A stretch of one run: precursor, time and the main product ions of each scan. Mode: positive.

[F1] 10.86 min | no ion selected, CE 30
- 55.055 / 9
- 57.070 / 21
- 59.050 / 7
- 67.055 / 10
- 69.070 / 9
- 71.086 / 15
- 73.029 / 5
- 73.065 / 10
- 79.055 / 7
- 81.070 / 10
- 83.086 / 10
- 85.101 / 12
- 87.045 / 27
- 89.060 / 100
- 91.055 / 12
- 93.070 / 8
- 95.086 / 9
- 97.102 / 5
- 100.113 / 11
- 105.071 / 32
- 106.066 / 9
- 109.102 / 5
- 117.091 / 10
- 119.086 / 5
- 131.071 / 5
- 131.086 / 6
- 133.086 / 43
- 177.113 / 6

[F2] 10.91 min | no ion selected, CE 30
- 55.055 / 9
- 57.070 / 20
- 59.050 / 8
- 67.055 / 10
- 69.070 / 9
- 71.086 / 17
- 73.065 / 9
- 79.054 / 7
- 81.070 / 9
- 83.086 / 8
- 85.101 / 12
- 87.045 / 26
- 89.060 / 100
- 91.055 / 10
- 93.070 / 8
- 95.086 / 8
- 97.101 / 5
- 100.113 / 11
- 105.071 / 32
- 106.066 / 9
- 109.102 / 4
- 117.091 / 9
- 129.070 / 6
- 131.071 / 5
- 131.086 / 8
- 133.086 / 43
- 177.113 / 6
- 283.264 / 5

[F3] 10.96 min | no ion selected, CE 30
- 55.055 / 9
- 57.070 / 18
- 59.050 / 7
- 67.055 / 10
- 69.070 / 8
- 71.086 / 15
- 73.065 / 9
- 79.055 / 5
- 81.070 / 9
- 83.086 / 9
- 85.101 / 13
- 87.045 / 24
- 89.060 / 100
- 91.055 / 9
- 93.070 / 9
- 95.086 / 9
- 100.113 / 11
- 105.070 / 32
- 106.066 / 9
- 107.086 / 5
- 109.101 / 5
- 117.091 / 10
- 119.086 / 5
- 131.071 / 4
- 131.086 / 7
- 133.086 / 41
- 177.112 / 6
- 283.263 / 4

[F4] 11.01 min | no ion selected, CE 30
- 55.055 / 9
- 57.070 / 21
- 59.050 / 7
- 67.055 / 9
- 69.070 / 11
- 71.086 / 17
- 73.065 / 10
- 79.055 / 6
- 81.070 / 10
- 83.086 / 9
- 85.101 / 12
- 87.045 / 25
- 89.060 / 100
- 91.055 / 11
- 93.070 / 8
- 95.086 / 9
- 100.113 / 12
- 105.071 / 35
- 106.066 / 9
- 107.086 / 5
- 109.102 / 5
- 117.091 / 10
- 119.086 / 5
- 121.066 / 5
- 131.071 / 5
- 131.085 / 6
- 133.086 / 40
- 177.114 / 6

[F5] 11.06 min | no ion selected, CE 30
- 55.055 / 9
- 57.070 / 23
- 59.050 / 7
- 67.055 / 10
- 69.070 / 9
- 71.086 / 17
- 73.029 / 5
- 73.065 / 11
- 79.055 / 5
- 81.070 / 10
- 83.086 / 9
- 85.101 / 12
- 87.044 / 27
- 89.060 / 100
- 90.064 / 5
- 91.055 / 10
- 93.070 / 8
- 95.086 / 8
- 97.102 / 5
- 100.113 / 13
- 105.071 / 36
- 106.066 / 7
- 117.091 / 10
- 119.086 / 5
- 131.071 / 5
- 131.086 / 7
- 133.086 / 42
- 177.113 / 6

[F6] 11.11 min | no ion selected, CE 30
- 55.055 / 8
- 57.070 / 21
- 59.050 / 6
- 67.055 / 9
- 69.070 / 8
- 71.086 / 16
- 73.029 / 5
- 73.065 / 8
- 79.055 / 7
- 81.070 / 10
- 83.086 / 9
- 85.101 / 10
- 87.045 / 23
- 89.060 / 100
- 90.063 / 5
- 91.055 / 10
- 93.070 / 8
- 95.086 / 10
- 100.112 / 11
- 105.071 / 31
- 106.066 / 7
- 107.086 / 6
- 117.071 / 5
- 117.091 / 10
- 119.086 / 5
- 131.087 / 6
- 133.086 / 37
- 177.113 / 5

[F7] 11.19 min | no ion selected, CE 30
- 55.055 / 10
- 57.070 / 25
- 59.050 / 8
- 67.055 / 9
- 69.070 / 10
- 71.086 / 18
- 73.029 / 5
- 73.065 / 8
- 79.055 / 6
- 81.070 / 11
- 83.086 / 9
- 85.101 / 13
- 87.045 / 25
- 89.060 / 100
- 91.055 / 9
- 93.070 / 6
- 95.086 / 10
- 97.102 / 5
- 100.112 / 11
- 105.071 / 30
- 106.066 / 8
- 107.086 / 5
- 117.091 / 10
- 119.086 / 5
- 131.086 / 6
- 133.087 / 39
- 177.112 / 6
- 283.265 / 6

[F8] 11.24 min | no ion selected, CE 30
- 55.054 / 9
- 57.070 / 24
- 59.050 / 9
- 67.055 / 8
- 69.070 / 9
- 71.086 / 18
- 73.065 / 9
- 79.055 / 6
- 81.071 / 10
- 83.086 / 9
- 85.101 / 13
- 87.045 / 26
- 89.060 / 100
- 91.055 / 9
- 93.070 / 8
- 95.086 / 10
- 97.102 / 5
- 100.113 / 12
- 105.070 / 36
- 106.066 / 9
- 117.070 / 5
- 117.091 / 11
- 119.086 / 5
- 131.071 / 5
- 131.086 / 7
- 133.086 / 36
- 133.102 / 6
- 177.114 / 6

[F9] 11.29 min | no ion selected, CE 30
- 55.054 / 10
- 57.070 / 27
- 59.050 / 8
- 67.055 / 10
- 69.070 / 7
- 71.086 / 20
- 73.029 / 5
- 73.065 / 10
- 79.054 / 6
- 81.070 / 10
- 83.086 / 9
- 85.101 / 13
- 87.045 / 25
- 89.060 / 100
- 91.055 / 12
- 93.070 / 8
- 95.086 / 10
- 97.102 / 5
- 100.113 / 12
- 105.071 / 33
- 106.066 / 7
- 107.086 / 5
- 117.091 / 9
- 121.066 / 5
- 131.071 / 5
- 131.086 / 8
- 133.086 / 45
- 177.112 / 6

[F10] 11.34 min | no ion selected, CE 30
- 55.055 / 10
- 57.070 / 29
- 59.050 / 8
- 67.055 / 10
- 69.070 / 10
- 71.086 / 18
- 73.065 / 8
- 79.054 / 6
- 81.070 / 11
- 83.086 / 10
- 85.101 / 12
- 87.045 / 26
- 89.060 / 100
- 90.064 / 5
- 91.055 / 11
- 93.070 / 10
- 95.086 / 9
- 97.101 / 5
- 100.113 / 12
- 104.108 / 5
- 105.070 / 33
- 106.066 / 8
- 107.086 / 5
- 117.091 / 9
- 131.071 / 5
- 131.086 / 7
- 133.086 / 43
- 177.112 / 6

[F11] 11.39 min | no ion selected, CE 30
- 55.055 / 10
- 57.070 / 31
- 59.050 / 7
- 67.055 / 8
- 69.070 / 7
- 71.086 / 17
- 73.029 / 5
- 73.065 / 8
- 79.055 / 7
- 81.070 / 9
- 83.086 / 8
- 85.101 / 12
- 87.045 / 28
- 89.060 / 100
- 91.055 / 10
- 93.070 / 7
- 95.086 / 10
- 100.112 / 10
- 104.108 / 6
- 105.071 / 31
- 106.065 / 8
- 117.070 / 6
- 117.091 / 9
- 121.102 / 5
- 131.086 / 8
- 133.086 / 40
- 177.112 / 5
- 283.265 / 5

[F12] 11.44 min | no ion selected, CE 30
- 55.055 / 11
- 57.070 / 39
- 59.050 / 7
- 67.055 / 9
- 69.070 / 10
- 71.086 / 21
- 73.065 / 10
- 79.055 / 6
- 81.070 / 11
- 83.086 / 11
- 85.101 / 12
- 87.045 / 28
- 89.060 / 100
- 90.064 / 6
- 91.055 / 12
- 93.071 / 7
- 95.086 / 10
- 100.113 / 13
- 104.108 / 6
- 105.070 / 35
- 106.066 / 8
- 117.091 / 10
- 119.086 / 5
- 131.086 / 7
- 133.086 / 42
- 133.102 / 6
- 177.112 / 6
- 283.264 / 6

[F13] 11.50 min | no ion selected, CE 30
- 55.055 / 8
- 57.070 / 34
- 59.050 / 7
- 67.055 / 7
- 69.070 / 9
- 71.086 / 19
- 73.029 / 5
- 73.065 / 9
- 79.055 / 7
- 81.070 / 10
- 83.086 / 9
- 85.101 / 12
- 87.045 / 25
- 89.060 / 100
- 91.055 / 12
- 93.070 / 8
- 95.086 / 10
- 97.101 / 5
- 100.112 / 10
- 104.108 / 6
- 105.070 / 34
- 106.066 / 8
- 117.091 / 10
- 131.086 / 6
- 133.086 / 41
- 177.113 / 6
- 283.263 / 5
- 327.078 / 7

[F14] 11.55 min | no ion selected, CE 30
- 55.055 / 9
- 57.070 / 43
- 58.066 / 6
- 59.050 / 8
- 67.055 / 10
- 69.070 / 9
- 71.086 / 19
- 73.065 / 7
- 79.055 / 5
- 81.070 / 10
- 83.086 / 11
- 85.101 / 12
- 87.045 / 28
- 89.060 / 100
- 90.064 / 5
- 91.055 / 10
- 93.070 / 8
- 95.086 / 11
- 100.113 / 12
- 104.108 / 8
- 105.071 / 33
- 106.066 / 11
- 117.091 / 11
- 131.086 / 8
- 133.086 / 43
- 177.112 / 6
- 283.265 / 6
- 327.078 / 9

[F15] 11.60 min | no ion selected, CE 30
- 55.054 / 10
- 57.070 / 44
- 58.066 / 6
- 59.050 / 8
- 67.055 / 9
- 69.070 / 8
- 71.086 / 18
- 73.065 / 8
- 79.055 / 6
- 81.070 / 10
- 83.086 / 9
- 85.101 / 14
- 87.045 / 24
- 89.060 / 100
- 91.055 / 13
- 93.070 / 8
- 95.086 / 9
- 97.102 / 5
- 100.113 / 11
- 104.108 / 8
- 105.071 / 32
- 106.066 / 8
- 117.091 / 10
- 131.086 / 8
- 133.086 / 45
- 177.112 / 6
- 283.262 / 5
- 327.078 / 9

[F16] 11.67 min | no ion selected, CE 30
- 55.055 / 10
- 57.070 / 44
- 58.066 / 5
- 59.050 / 8
- 67.055 / 9
- 69.070 / 10
- 71.086 / 20
- 73.065 / 8
- 79.055 / 7
- 81.070 / 10
- 83.086 / 9
- 85.102 / 12
- 87.044 / 23
- 89.060 / 100
- 91.055 / 11
- 93.070 / 8
- 95.086 / 8
- 100.113 / 12
- 104.108 / 8
- 105.071 / 33
- 106.065 / 9
- 117.091 / 10
- 131.086 / 6
- 133.086 / 41
- 133.103 / 5
- 177.113 / 6
- 283.264 / 6
- 327.079 / 9

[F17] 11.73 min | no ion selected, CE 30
- 55.054 / 9
- 57.070 / 44
- 58.066 / 5
- 59.050 / 8
- 67.055 / 8
- 69.070 / 9
- 71.086 / 17
- 73.065 / 9
- 79.055 / 6
- 81.070 / 10
- 83.086 / 8
- 85.102 / 14
- 87.045 / 26
- 89.060 / 100
- 91.055 / 12
- 93.070 / 8
- 95.086 / 8
- 100.113 / 11
- 104.108 / 6
- 105.070 / 32
- 106.066 / 6
- 107.086 / 5
- 117.091 / 10
- 119.086 / 5
- 131.086 / 6
- 133.087 / 37
- 283.263 / 6
- 327.079 / 10

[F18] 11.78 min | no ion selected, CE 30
- 55.055 / 9
- 57.070 / 47
- 58.066 / 6
- 59.050 / 7
- 67.055 / 9
- 69.070 / 8
- 71.086 / 19
- 73.029 / 6
- 73.065 / 10
- 79.054 / 7
- 81.070 / 11
- 83.086 / 9
- 85.101 / 14
- 87.044 / 27
- 89.060 / 100
- 91.055 / 12
- 93.071 / 8
- 95.086 / 9
- 100.113 / 12
- 104.108 / 7
- 105.071 / 33
- 106.066 / 7
- 117.091 / 11
- 131.086 / 7
- 133.086 / 43
- 177.113 / 5
- 283.262 / 5
- 327.078 / 11

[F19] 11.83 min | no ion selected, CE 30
- 55.055 / 9
- 57.070 / 49
- 58.066 / 5
- 59.050 / 8
- 67.055 / 9
- 69.070 / 10
- 71.086 / 19
- 73.065 / 9
- 79.055 / 7
- 81.070 / 10
- 83.086 / 8
- 85.102 / 15
- 87.045 / 23
- 89.060 / 100
- 91.055 / 12
- 93.070 / 7
- 95.086 / 8
- 100.113 / 13
- 104.108 / 8
- 105.070 / 29
- 106.066 / 8
- 117.091 / 10
- 129.070 / 6
- 131.086 / 7
- 133.087 / 46
- 177.113 / 6
- 283.263 / 6
- 327.079 / 11

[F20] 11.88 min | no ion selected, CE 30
- 55.055 / 7
- 57.070 / 49
- 58.066 / 6
- 59.050 / 7
- 67.055 / 9
- 69.070 / 10
- 71.086 / 18
- 73.029 / 6
- 73.065 / 9
- 79.055 / 6
- 81.070 / 10
- 83.086 / 10
- 85.101 / 13
- 87.045 / 26
- 89.060 / 100
- 91.055 / 11
- 93.070 / 10
- 95.086 / 11
- 97.102 / 6
- 100.112 / 12
- 104.107 / 7
- 105.071 / 31
- 106.066 / 9
- 117.091 / 10
- 131.086 / 6
- 133.086 / 40
- 283.262 / 6
- 327.078 / 11

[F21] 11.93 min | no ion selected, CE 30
- 55.055 / 11
- 57.070 / 49
- 58.066 / 6
- 59.050 / 7
- 67.055 / 10
- 69.070 / 9
- 71.086 / 19
- 73.065 / 8
- 79.055 / 7
- 81.070 / 12
- 83.086 / 11
- 85.102 / 13
- 87.045 / 29
- 89.060 / 100
- 91.055 / 11
- 93.070 / 8
- 95.086 / 10
- 100.112 / 12
- 104.108 / 8
- 105.071 / 36
- 106.066 / 8
- 107.086 / 5
- 117.091 / 10
- 131.086 / 7
- 133.086 / 41
- 177.113 / 6
- 283.263 / 7
- 327.078 / 11

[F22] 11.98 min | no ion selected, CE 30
- 55.055 / 10
- 57.070 / 50
- 58.065 / 6
- 59.050 / 8
- 67.055 / 9
- 69.070 / 11
- 71.086 / 19
- 73.029 / 6
- 73.065 / 10
- 79.055 / 7
- 81.071 / 10
- 83.086 / 10
- 85.101 / 13
- 87.045 / 25
- 89.060 / 100
- 91.055 / 14
- 93.071 / 8
- 95.086 / 12
- 100.113 / 12
- 104.108 / 7
- 105.071 / 35
- 106.066 / 8
- 117.091 / 11
- 119.086 / 6
- 131.086 / 8
- 133.086 / 44
- 177.112 / 6
- 327.078 / 13

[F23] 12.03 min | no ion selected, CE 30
- 55.055 / 11
- 57.070 / 43
- 58.065 / 6
- 59.050 / 8
- 67.055 / 9
- 69.070 / 11
- 71.086 / 17
- 73.065 / 8
- 79.055 / 6
- 81.071 / 11
- 83.086 / 9
- 85.102 / 12
- 87.045 / 24
- 89.060 / 100
- 91.055 / 12
- 93.070 / 8
- 95.086 / 9
- 100.113 / 11
- 104.107 / 6
- 105.071 / 29
- 106.066 / 7
- 109.102 / 5
- 117.091 / 9
- 131.086 / 7
- 133.086 / 39
- 177.112 / 6
- 283.264 / 6
- 327.079 / 11

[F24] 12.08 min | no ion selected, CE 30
- 55.055 / 10
- 57.070 / 49
- 58.066 / 6
- 59.050 / 6
- 67.055 / 9
- 69.070 / 9
- 71.086 / 19
- 73.065 / 8
- 79.055 / 6
- 81.070 / 10
- 83.086 / 9
- 85.102 / 14
- 87.045 / 25
- 89.060 / 100
- 91.055 / 12
- 93.070 / 7
- 95.086 / 10
- 100.113 / 12
- 104.107 / 6
- 105.071 / 33
- 106.066 / 8
- 117.091 / 10
- 119.086 / 7
- 131.086 / 7
- 133.086 / 36
- 177.114 / 7
- 283.264 / 5
- 327.078 / 11

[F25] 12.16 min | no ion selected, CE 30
- 55.055 / 10
- 57.070 / 48
- 59.050 / 8
- 67.055 / 8
- 69.070 / 11
- 71.086 / 19
- 73.065 / 10
- 79.054 / 8
- 81.070 / 10
- 83.086 / 10
- 85.102 / 14
- 87.045 / 28
- 89.060 / 100
- 91.055 / 10
- 93.070 / 7
- 95.086 / 9
- 97.102 / 5
- 100.113 / 11
- 104.108 / 5
- 105.071 / 35
- 106.066 / 8
- 117.091 / 10
- 131.071 / 5
- 131.086 / 8
- 133.086 / 41
- 177.112 / 6
- 283.265 / 6
- 327.078 / 10

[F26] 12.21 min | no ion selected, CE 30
- 55.055 / 10
- 57.070 / 45
- 59.050 / 7
- 67.055 / 7
- 69.070 / 10
- 71.086 / 18
- 73.065 / 7
- 79.055 / 6
- 81.070 / 11
- 83.086 / 10
- 85.101 / 14
- 87.045 / 24
- 89.060 / 100
- 90.064 / 5
- 91.055 / 10
- 93.070 / 6
- 95.086 / 10
- 100.113 / 12
- 104.108 / 7
- 105.070 / 35
- 106.066 / 8
- 109.102 / 5
- 117.091 / 10
- 131.086 / 7
- 133.086 / 41
- 177.112 / 5
- 283.264 / 6
- 327.078 / 11

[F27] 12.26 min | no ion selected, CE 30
- 55.055 / 9
- 57.070 / 43
- 59.050 / 7
- 67.055 / 9
- 69.070 / 9
- 71.086 / 20
- 73.065 / 9
- 79.054 / 6
- 81.070 / 11
- 83.086 / 11
- 85.101 / 14
- 87.045 / 24
- 89.060 / 100
- 91.055 / 12
- 93.070 / 8
- 95.086 / 9
- 100.113 / 11
- 105.071 / 32
- 106.066 / 8
- 107.086 / 5
- 117.091 / 9
- 119.086 / 6
- 121.102 / 6
- 131.086 / 7
- 133.086 / 42
- 177.113 / 6
- 283.264 / 6
- 327.079 / 9

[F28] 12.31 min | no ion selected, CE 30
- 55.055 / 11
- 57.070 / 46
- 59.050 / 7
- 67.055 / 9
- 69.070 / 10
- 71.086 / 20
- 73.029 / 5
- 73.065 / 9
- 79.055 / 8
- 81.070 / 11
- 83.086 / 8
- 85.102 / 15
- 87.044 / 26
- 89.060 / 100
- 91.055 / 11
- 93.070 / 7
- 95.086 / 9
- 100.112 / 12
- 104.107 / 5
- 105.071 / 33
- 106.066 / 9
- 117.091 / 10
- 121.102 / 5
- 131.086 / 7
- 133.086 / 41
- 177.113 / 6
- 283.264 / 5
- 327.078 / 9

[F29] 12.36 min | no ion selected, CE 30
- 55.055 / 10
- 57.070 / 42
- 59.050 / 7
- 67.055 / 10
- 69.070 / 10
- 71.086 / 17
- 73.029 / 6
- 73.065 / 9
- 79.055 / 7
- 81.070 / 11
- 83.086 / 10
- 85.101 / 14
- 87.044 / 24
- 89.060 / 100
- 90.064 / 5
- 91.055 / 13
- 93.070 / 9
- 95.086 / 11
- 100.113 / 12
- 105.071 / 34
- 106.065 / 9
- 117.091 / 11
- 131.086 / 7
- 133.086 / 41
- 133.102 / 5
- 177.112 / 6
- 283.263 / 6
- 327.079 / 10

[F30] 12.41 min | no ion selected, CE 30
- 55.055 / 9
- 57.070 / 42
- 59.050 / 8
- 67.055 / 7
- 69.070 / 9
- 71.086 / 20
- 73.029 / 6
- 73.065 / 10
- 79.055 / 7
- 81.070 / 10
- 83.086 / 10
- 85.101 / 12
- 87.045 / 24
- 89.060 / 100
- 91.055 / 12
- 93.071 / 8
- 95.086 / 10
- 100.113 / 11
- 105.071 / 31
- 106.066 / 7
- 117.091 / 11
- 129.070 / 5
- 131.071 / 5
- 131.086 / 7
- 133.086 / 40
- 177.112 / 5
- 283.264 / 6
- 327.079 / 10

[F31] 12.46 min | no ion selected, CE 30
- 55.055 / 9
- 57.070 / 42
- 59.050 / 9
- 67.055 / 9
- 69.070 / 10
- 71.086 / 18
- 73.065 / 8
- 79.055 / 7
- 81.070 / 11
- 83.086 / 10
- 85.101 / 13
- 87.045 / 26
- 89.060 / 100
- 91.055 / 11
- 93.070 / 8
- 95.086 / 9
- 100.113 / 11
- 105.071 / 28
- 106.065 / 9
- 109.102 / 6
- 117.091 / 10
- 119.086 / 6
- 131.086 / 6
- 133.086 / 40
- 177.112 / 6
- 283.263 / 6
- 309.280 / 5
- 327.078 / 9

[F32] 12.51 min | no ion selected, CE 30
- 55.055 / 11
- 57.070 / 41
- 59.050 / 7
- 67.055 / 11
- 69.070 / 9
- 71.086 / 19
- 73.065 / 11
- 79.055 / 6
- 81.070 / 9
- 83.086 / 11
- 85.101 / 13
- 87.045 / 27
- 89.060 / 100
- 91.055 / 12
- 93.070 / 8
- 95.086 / 9
- 100.113 / 12
- 105.071 / 31
- 106.066 / 11
- 107.086 / 5
- 117.091 / 11
- 121.102 / 5
- 131.086 / 8
- 133.086 / 40
- 133.102 / 5
- 177.112 / 6
- 283.263 / 6
- 327.078 / 8

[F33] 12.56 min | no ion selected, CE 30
- 55.055 / 10
- 57.070 / 36
- 59.050 / 9
- 67.055 / 10
- 69.070 / 9
- 71.086 / 17
- 73.029 / 6
- 73.065 / 7
- 79.055 / 7
- 81.070 / 10
- 83.086 / 8
- 85.101 / 12
- 87.044 / 27
- 89.060 / 100
- 91.055 / 12
- 93.070 / 8
- 95.086 / 9
- 100.113 / 13
- 105.071 / 32
- 106.065 / 7
- 107.086 / 5
- 117.091 / 10
- 131.071 / 6
- 131.086 / 7
- 133.087 / 39
- 177.112 / 6
- 283.262 / 6
- 327.078 / 7

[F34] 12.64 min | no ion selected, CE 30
- 55.055 / 11
- 57.070 / 32
- 59.050 / 6
- 64.978 / 5
- 67.055 / 10
- 69.070 / 9
- 71.086 / 18
- 73.029 / 5
- 73.065 / 8
- 79.055 / 7
- 81.070 / 11
- 83.086 / 10
- 85.101 / 14
- 87.045 / 27
- 89.060 / 100
- 91.055 / 11
- 93.070 / 9
- 95.086 / 10
- 100.113 / 11
- 105.070 / 33
- 106.066 / 9
- 117.091 / 11
- 121.102 / 5
- 131.086 / 8
- 133.086 / 39
- 177.112 / 6
- 283.264 / 8
- 327.078 / 5

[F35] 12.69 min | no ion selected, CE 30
- 55.054 / 10
- 57.070 / 33
- 59.050 / 7
- 67.055 / 8
- 69.070 / 10
- 71.086 / 16
- 73.065 / 9
- 79.054 / 6
- 81.070 / 10
- 83.086 / 9
- 85.101 / 12
- 87.044 / 27
- 89.060 / 100
- 91.055 / 12
- 93.070 / 8
- 95.086 / 10
- 100.113 / 10
- 105.070 / 33
- 106.065 / 7
- 109.102 / 5
- 117.091 / 10
- 119.086 / 6
- 121.102 / 5
- 131.086 / 8
- 133.086 / 42
- 133.102 / 6
- 177.112 / 6
- 283.265 / 7

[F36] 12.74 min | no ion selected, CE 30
- 55.054 / 11
- 57.070 / 28
- 59.050 / 6
- 67.055 / 11
- 69.070 / 9
- 71.086 / 16
- 73.065 / 8
- 79.055 / 6
- 81.071 / 10
- 83.086 / 10
- 85.101 / 11
- 87.045 / 26
- 89.060 / 100
- 91.055 / 10
- 93.070 / 8
- 95.086 / 11
- 97.102 / 5
- 100.113 / 11
- 105.070 / 32
- 106.066 / 8
- 107.086 / 5
- 109.102 / 5
- 117.091 / 10
- 131.071 / 6
- 131.086 / 7
- 133.086 / 40
- 177.112 / 6
- 283.263 / 6

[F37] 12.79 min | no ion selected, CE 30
- 55.054 / 9
- 57.070 / 36
- 59.050 / 8
- 67.055 / 10
- 69.070 / 11
- 71.086 / 18
- 73.029 / 5
- 73.065 / 9
- 79.055 / 7
- 81.070 / 11
- 83.086 / 10
- 85.101 / 11
- 87.044 / 28
- 89.060 / 100
- 91.055 / 12
- 93.070 / 8
- 95.086 / 12
- 97.101 / 5
- 100.113 / 14
- 105.071 / 34
- 106.065 / 8
- 117.091 / 9
- 119.086 / 6
- 131.071 / 6
- 131.086 / 7
- 133.086 / 39
- 177.112 / 6
- 283.263 / 7

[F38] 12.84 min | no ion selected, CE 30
- 55.055 / 9
- 57.070 / 31
- 59.050 / 7
- 67.055 / 10
- 69.070 / 11
- 71.086 / 18
- 73.065 / 8
- 79.055 / 6
- 81.070 / 11
- 83.086 / 10
- 85.101 / 14
- 87.044 / 27
- 89.060 / 100
- 91.055 / 11
- 93.070 / 9
- 95.086 / 10
- 100.113 / 12
- 105.071 / 30
- 106.066 / 8
- 109.101 / 5
- 117.091 / 11
- 119.086 / 6
- 121.102 / 5
- 131.071 / 5
- 131.086 / 8
- 133.086 / 44
- 177.112 / 6
- 283.262 / 5

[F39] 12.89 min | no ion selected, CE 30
- 55.055 / 9
- 57.070 / 33
- 58.066 / 5
- 59.050 / 9
- 67.055 / 10
- 69.070 / 10
- 71.086 / 19
- 73.065 / 9
- 79.055 / 7
- 81.070 / 10
- 83.086 / 9
- 85.101 / 15
- 87.045 / 25
- 89.060 / 100
- 91.055 / 10
- 93.070 / 8
- 95.086 / 11
- 97.102 / 6
- 100.113 / 14
- 105.071 / 34
- 106.066 / 7
- 117.070 / 5
- 117.091 / 9
- 129.071 / 5
- 131.086 / 7
- 133.086 / 38
- 177.112 / 6
- 283.264 / 8

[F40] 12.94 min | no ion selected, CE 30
- 55.055 / 10
- 57.070 / 30
- 59.050 / 7
- 67.055 / 9
- 69.070 / 10
- 71.086 / 19
- 73.065 / 9
- 79.055 / 7
- 81.070 / 10
- 83.086 / 9
- 85.101 / 13
- 87.045 / 24
- 89.060 / 100
- 91.055 / 11
- 93.071 / 8
- 95.086 / 10
- 97.102 / 4
- 100.113 / 10
- 105.071 / 29
- 106.066 / 8
- 109.101 / 5
- 117.091 / 9
- 131.071 / 5
- 131.086 / 6
- 133.086 / 37
- 177.112 / 6
- 283.263 / 6
- 327.078 / 4

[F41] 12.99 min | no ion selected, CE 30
- 55.055 / 11
- 57.070 / 31
- 59.050 / 7
- 67.055 / 10
- 69.070 / 10
- 71.086 / 18
- 73.065 / 8
- 79.055 / 7
- 81.070 / 10
- 83.086 / 11
- 85.101 / 12
- 87.044 / 23
- 89.060 / 100
- 90.063 / 5
- 91.055 / 11
- 93.070 / 8
- 95.086 / 10
- 97.101 / 5
- 100.113 / 12
- 105.071 / 34
- 106.065 / 8
- 117.091 / 11
- 119.086 / 5
- 131.071 / 5
- 131.086 / 7
- 133.086 / 37
- 177.112 / 6
- 283.264 / 8

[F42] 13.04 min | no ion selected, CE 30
- 55.055 / 11
- 57.070 / 36
- 59.050 / 8
- 67.055 / 11
- 69.070 / 10
- 71.086 / 19
- 73.065 / 9
- 79.055 / 7
- 81.070 / 13
- 83.086 / 12
- 85.101 / 14
- 87.045 / 25
- 89.060 / 100
- 91.055 / 12
- 93.070 / 8
- 95.086 / 10
- 97.102 / 6
- 100.112 / 12
- 105.070 / 36
- 106.066 / 9
- 107.086 / 6
- 109.102 / 5
- 117.091 / 10
- 119.086 / 6
- 131.071 / 6
- 131.086 / 7
- 133.086 / 40
- 283.262 / 8

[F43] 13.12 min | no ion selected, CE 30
- 55.055 / 10
- 57.070 / 32
- 59.050 / 7
- 67.055 / 9
- 69.070 / 9
- 71.086 / 18
- 73.065 / 8
- 79.055 / 6
- 81.070 / 11
- 83.086 / 10
- 85.101 / 12
- 87.045 / 25
- 89.060 / 100
- 91.055 / 11
- 93.070 / 8
- 95.086 / 10
- 100.112 / 11
- 105.070 / 31
- 106.066 / 9
- 107.086 / 6
- 117.091 / 10
- 119.086 / 6
- 129.070 / 5
- 131.086 / 6
- 133.086 / 40
- 133.102 / 6
- 177.113 / 5
- 283.263 / 8

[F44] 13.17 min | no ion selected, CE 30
- 55.055 / 10
- 57.070 / 33
- 59.050 / 7
- 67.055 / 9
- 69.070 / 10
- 71.086 / 20
- 73.029 / 6
- 73.065 / 9
- 79.055 / 7
- 81.071 / 13
- 83.086 / 11
- 85.101 / 13
- 87.044 / 26
- 89.060 / 100
- 91.055 / 13
- 93.070 / 10
- 95.086 / 11
- 97.102 / 6
- 100.112 / 13
- 105.071 / 35
- 106.065 / 8
- 107.086 / 7
- 117.070 / 6
- 117.091 / 11
- 131.086 / 8
- 133.086 / 41
- 177.112 / 6
- 283.264 / 10

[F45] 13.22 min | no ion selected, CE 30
- 55.055 / 10
- 57.070 / 36
- 59.050 / 8
- 67.055 / 12
- 69.070 / 11
- 71.086 / 17
- 73.065 / 10
- 79.055 / 9
- 81.070 / 13
- 83.086 / 12
- 85.101 / 12
- 87.045 / 25
- 89.060 / 100
- 91.055 / 16
- 93.070 / 11
- 95.086 / 14
- 100.112 / 11
- 105.070 / 35
- 106.066 / 7
- 117.070 / 7
- 117.091 / 11
- 119.086 / 7
- 129.070 / 6
- 131.086 / 10
- 133.086 / 45
- 133.102 / 6
- 177.112 / 7
- 283.263 / 8

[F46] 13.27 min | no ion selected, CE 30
- 55.054 / 11
- 57.070 / 39
- 59.050 / 9
- 67.055 / 13
- 69.070 / 12
- 71.086 / 20
- 73.065 / 9
- 79.055 / 9
- 81.070 / 14
- 83.086 / 13
- 85.101 / 13
- 87.044 / 29
- 89.060 / 100
- 91.055 / 16
- 93.070 / 16
- 95.086 / 16
- 100.113 / 12
- 105.070 / 38
- 106.066 / 9
- 109.102 / 8
- 117.070 / 8
- 117.091 / 12
- 119.086 / 10
- 121.102 / 8
- 131.086 / 12
- 133.086 / 45
- 133.101 / 9
- 145.102 / 8

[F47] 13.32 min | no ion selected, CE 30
- 55.054 / 11
- 57.070 / 36
- 59.050 / 9
- 67.055 / 15
- 69.070 / 12
- 71.086 / 20
- 73.065 / 10
- 79.054 / 11
- 81.070 / 18
- 83.086 / 11
- 85.101 / 15
- 87.045 / 25
- 89.060 / 100
- 91.055 / 17
- 93.070 / 17
- 95.086 / 17
- 100.112 / 11
- 105.071 / 37
- 107.086 / 10
- 109.102 / 8
- 117.070 / 8
- 117.091 / 11
- 119.086 / 9
- 121.102 / 9
- 131.086 / 13
- 133.086 / 41
- 133.101 / 11
- 145.101 / 9

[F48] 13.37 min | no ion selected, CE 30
- 55.055 / 11
- 57.070 / 40
- 59.050 / 11
- 67.055 / 17
- 69.070 / 13
- 71.086 / 21
- 73.065 / 9
- 79.055 / 13
- 81.070 / 20
- 83.086 / 12
- 85.101 / 14
- 87.044 / 25
- 89.060 / 100
- 91.055 / 21
- 93.070 / 20
- 95.086 / 21
- 100.112 / 8
- 105.070 / 38
- 107.086 / 11
- 109.101 / 9
- 117.070 / 11
- 117.091 / 12
- 119.086 / 12
- 121.102 / 12
- 131.086 / 16
- 133.086 / 42
- 133.102 / 12
- 145.101 / 10

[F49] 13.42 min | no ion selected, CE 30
- 55.054 / 11
- 57.070 / 42
- 59.050 / 12
- 67.055 / 16
- 69.070 / 13
- 71.086 / 21
- 79.055 / 12
- 81.070 / 22
- 83.086 / 12
- 85.101 / 14
- 87.044 / 27
- 89.060 / 100
- 91.055 / 21
- 93.070 / 19
- 95.086 / 22
- 105.071 / 33
- 107.086 / 11
- 109.101 / 9
- 117.070 / 11
- 117.091 / 13
- 119.086 / 13
- 121.102 / 12
- 129.070 / 9
- 131.086 / 16
- 133.086 / 41
- 133.102 / 12
- 145.101 / 11
- 283.264 / 10

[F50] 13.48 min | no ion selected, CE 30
- 55.055 / 11
- 57.070 / 43
- 59.050 / 13
- 67.055 / 17
- 69.070 / 13
- 71.086 / 23
- 73.047 / 10
- 73.065 / 9
- 79.054 / 11
- 81.070 / 18
- 83.086 / 13
- 85.101 / 17
- 87.045 / 25
- 89.060 / 100
- 91.055 / 18
- 93.070 / 17
- 95.086 / 21
- 105.071 / 29
- 107.086 / 10
- 117.070 / 9
- 117.091 / 14
- 119.086 / 12
- 121.102 / 11
- 131.086 / 14
- 133.086 / 42
- 133.102 / 10
- 145.101 / 9
- 283.263 / 9

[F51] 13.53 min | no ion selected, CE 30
- 55.055 / 11
- 57.070 / 46
- 59.050 / 13
- 67.055 / 15
- 69.070 / 14
- 71.086 / 23
- 73.047 / 13
- 73.065 / 9
- 79.055 / 11
- 81.070 / 17
- 83.086 / 12
- 85.101 / 15
- 87.044 / 24
- 89.060 / 100
- 91.056 / 17
- 93.070 / 14
- 95.086 / 18
- 105.070 / 25
- 107.086 / 9
- 109.102 / 9
- 117.091 / 16
- 119.086 / 10
- 121.102 / 9
- 131.086 / 11
- 133.086 / 38
- 133.102 / 10
- 145.102 / 8
- 283.263 / 9

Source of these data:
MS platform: Waters SYNAPT G2-S
